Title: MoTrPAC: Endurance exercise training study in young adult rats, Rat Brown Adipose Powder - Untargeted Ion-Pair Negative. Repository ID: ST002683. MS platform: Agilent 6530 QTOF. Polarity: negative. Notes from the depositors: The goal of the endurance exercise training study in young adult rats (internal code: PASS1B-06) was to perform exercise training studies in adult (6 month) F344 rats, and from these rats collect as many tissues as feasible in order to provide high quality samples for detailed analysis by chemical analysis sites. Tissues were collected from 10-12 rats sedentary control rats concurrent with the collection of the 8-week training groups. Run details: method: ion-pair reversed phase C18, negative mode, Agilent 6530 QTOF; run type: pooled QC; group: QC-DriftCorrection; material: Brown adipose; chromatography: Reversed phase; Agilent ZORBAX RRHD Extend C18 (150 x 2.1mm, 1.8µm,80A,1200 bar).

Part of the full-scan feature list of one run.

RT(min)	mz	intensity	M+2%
14.90	836.254	6.9e3	-
14.90	751.276	6.8e3	-
14.90	929.493	5.8e3	-
14.90	531.347	5.5e3	-
14.90	561.256	5.3e3	-
14.90	566.330	4.5e3	-
14.90	921.230	4.4e3	-
14.90	667.301	3.5e3	-
14.90	568.311	2.8e3	-
14.90	588.313	2.5e3	-
14.90	1013.267	2.5e3	-
14.90	1098.244	2.3e3	-
14.90	1015.476	2.2e3	-
14.90	1099.449	2.1e3	-
14.92	367.216	6.2e3	-
14.92	297.244	2.5e3	-
14.92	751.074	2.2e3	-
14.92	467.310	2.0e3	-
14.92	503.336	1.8e3	-
14.93	812.454	1.8e3	-
14.95	609.255	8.6e3	-
14.95	972.370	8.2e3	-
14.95	850.468	6.8e3	-
14.95	714.298	5.1e3	-
14.95	892.515	4.3e3	-
14.95	303.232	4.3e3	-
14.95	1026.319	4.3e3	-
14.95	694.233	3.5e3	-
14.95	435.211	3.2e3	-
14.95	835.514	3.2e3	-
14.95	799.274	2.9e3	-
14.95	779.210	2.6e3	-
14.95	872.453	2.5e3	-
14.95	944.943	2.4e3	-
14.95	957.431	2.0e3	-
14.95	567.330	1.8e3	-
14.97	826.468	6.2e3	-
14.97	1002.321	6.1e3	-
14.97	811.513	5.9e3	-
14.97	411.241	4.9e3	-
